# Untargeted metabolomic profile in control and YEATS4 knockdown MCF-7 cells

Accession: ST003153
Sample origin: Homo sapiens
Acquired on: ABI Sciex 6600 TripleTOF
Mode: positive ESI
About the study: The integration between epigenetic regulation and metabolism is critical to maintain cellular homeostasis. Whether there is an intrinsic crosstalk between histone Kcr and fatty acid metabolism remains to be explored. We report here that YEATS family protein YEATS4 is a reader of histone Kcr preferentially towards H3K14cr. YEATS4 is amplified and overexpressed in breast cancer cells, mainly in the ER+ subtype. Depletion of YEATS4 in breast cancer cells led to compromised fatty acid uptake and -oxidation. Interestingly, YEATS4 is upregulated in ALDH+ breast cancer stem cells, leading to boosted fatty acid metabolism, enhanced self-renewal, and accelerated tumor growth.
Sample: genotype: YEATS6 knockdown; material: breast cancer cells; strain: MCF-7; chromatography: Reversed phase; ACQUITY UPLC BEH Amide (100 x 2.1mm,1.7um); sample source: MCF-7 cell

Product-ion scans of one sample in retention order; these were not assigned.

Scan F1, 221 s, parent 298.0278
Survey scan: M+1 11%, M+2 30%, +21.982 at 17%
strong (>30%): 74.9340 98.9763 191.9959 238.0045
medium (5-30%): 81.9982 136.0689 172.0178 194.0088 210.0011 219.9906

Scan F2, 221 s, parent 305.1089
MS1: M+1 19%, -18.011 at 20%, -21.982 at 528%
strong (>30%): 85.0317 86.0351
medium (5-30%): 46.0645 60.0850 74.9328 83.0848 103.0383 104.0436 126.1026 288.0836

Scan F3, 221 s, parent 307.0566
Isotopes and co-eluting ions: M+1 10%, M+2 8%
strong (>30%): 85.0278 159.0327 175.0056
medium (5-30%): 45.0345 68.9047 76.9560 85.9725 88.9387 109.0392 111.9642

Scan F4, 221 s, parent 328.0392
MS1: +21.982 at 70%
strong (>30%): 60.0567 70.0691 214.9586 238.0023
medium (5-30%): 74.9340 81.9957 98.9875 116.0789 191.9998 215.1441

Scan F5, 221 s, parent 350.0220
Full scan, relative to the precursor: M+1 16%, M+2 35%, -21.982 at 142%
strong (>30%): 159.0344 169.9266 214.9565 215.1420 253.1572 277.9929
medium (5-30%): 93.0610 98.9889 148.0854 151.9688

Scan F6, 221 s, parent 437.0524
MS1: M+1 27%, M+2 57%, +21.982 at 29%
strong (>30%): 238.0023
medium (5-30%): 74.9316 191.9939 256.9683 316.9933 396.0071 437.0476
weak (<5%): 81.9982 107.0539 171.0073

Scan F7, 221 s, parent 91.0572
strong (>30%): 41.0353 44.0571 44.9449 52.0048 60.8960 61.0080 63.0277 65.0464 71.0324 91.0559

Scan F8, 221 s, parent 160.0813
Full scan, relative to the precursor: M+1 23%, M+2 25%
strong (>30%): 42.0370 58.9963 67.0853 72.0845 80.0527 105.0725 114.0408 117.0606 131.0778 132.0870

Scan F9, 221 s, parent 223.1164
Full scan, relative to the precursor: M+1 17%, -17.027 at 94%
strong (>30%): 98.9749 120.0860
medium (5-30%): 79.0586 82.9990 99.9813 103.0540 107.0510 132.0886 149.0361 177.1090

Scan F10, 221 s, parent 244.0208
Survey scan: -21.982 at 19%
strong (>30%): 82.9977 85.0330 86.0520 97.0660 98.9749 101.0112 101.9470 119.0242 124.0265 157.0486

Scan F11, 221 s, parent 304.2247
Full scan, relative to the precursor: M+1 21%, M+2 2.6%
strong (>30%): 85.0304
medium (5-30%): 304.2258
weak (<5%): 60.0817 97.1006 103.0411 125.1009 143.1152 144.1055 145.0552 227.1348

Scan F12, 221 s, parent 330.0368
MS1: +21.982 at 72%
strong (>30%): 85.0317 193.9853 198.9612 240.0056 271.0100 304.2282
medium (5-30%): 44.0189 46.0664 56.9631 60.0828
